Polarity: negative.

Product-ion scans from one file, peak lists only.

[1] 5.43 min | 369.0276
367.0306 / 823
369.0277 / 1000

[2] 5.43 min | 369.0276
96.9602 / 88
202.0788 / 137
259.1010 / 172
295.0779 / 144
297.0750 / 85
331.0547 / 133
333.0515 / 315
369.0280 / 1000

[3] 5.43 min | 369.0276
202.0788 / 132
259.1009 / 130
295.0774 / 160
331.0548 / 153
333.0515 / 338
369.0280 / 1000

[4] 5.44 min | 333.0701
333.0702 / 1000

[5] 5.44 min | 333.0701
96.9602 / 92
202.0788 / 88
261.1166 / 339
297.0935 / 392
333.0703 / 1000

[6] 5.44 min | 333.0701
96.9601 / 73
202.0788 / 71
261.1165 / 379
297.0934 / 490
333.0703 / 1000

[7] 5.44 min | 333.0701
96.9601 / 144
165.0558 / 247
189.0557 / 235
202.0788 / 153
207.0664 / 305
261.1168 / 463
297.0935 / 478
333.0706 / 1000

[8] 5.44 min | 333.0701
96.9602 / 57
202.0788 / 66
261.1167 / 357
297.0937 / 437
333.0705 / 1000

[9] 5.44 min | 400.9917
400.9916 / 1000

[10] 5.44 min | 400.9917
96.9602 / 115
202.0788 / 127
293.0623 / 130
329.0396 / 216
365.0155 / 457
400.9924 / 1000

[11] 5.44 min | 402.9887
96.9601 / 99
114.9264 / 37
202.0788 / 137
251.1283 / 28
257.0851 / 47
293.0619 / 91
295.0588 / 38
329.0383 / 94
331.0356 / 100
365.0152 / 96
367.0122 / 336
402.9888 / 1000

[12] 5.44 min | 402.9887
96.9602 / 88
114.9264 / 44
202.0788 / 69
293.0623 / 101
329.0389 / 94
331.0363 / 92
365.0154 / 88
367.0126 / 275
402.9893 / 1000

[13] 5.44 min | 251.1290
207.1390 / 21
251.1291 / 1000

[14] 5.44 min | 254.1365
202.0788 / 56
208.1424 / 150
209.1450 / 48
210.1476 / 243
254.1373 / 1000

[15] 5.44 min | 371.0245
367.0305 / 1000
368.0336 / 87
369.0277 / 902
371.0249 / 326

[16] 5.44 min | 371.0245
259.1015 / 133
297.0753 / 165
333.0520 / 248
335.0494 / 164
371.0258 / 1000

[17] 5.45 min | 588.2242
587.2256 / 122
588.2240 / 1000

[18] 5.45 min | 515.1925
515.1923 / 1000

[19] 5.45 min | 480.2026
480.2026 / 1000

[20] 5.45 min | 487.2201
482.2200 / 351
483.2222 / 159
487.2201 / 1000

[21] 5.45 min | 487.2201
175.0764 / 102
202.0788 / 49
250.1116 / 87
352.1077 / 82
367.1313 / 132
410.2002 / 80
427.2030 / 278
442.2265 / 660
450.9280 / 43
487.2198 / 1000

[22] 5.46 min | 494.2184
494.2185 / 1000

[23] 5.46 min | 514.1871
514.1871 / 1000

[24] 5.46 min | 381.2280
381.2281 / 1000

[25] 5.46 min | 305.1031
305.1033 / 1000

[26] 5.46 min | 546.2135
546.2137 / 1000

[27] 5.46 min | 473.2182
473.2181 / 1000

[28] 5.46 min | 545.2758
202.0788 / 924
293.1396 / 1000

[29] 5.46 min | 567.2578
567.2582 / 1000

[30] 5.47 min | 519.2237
61.9884 / 1000
519.2279 / 267
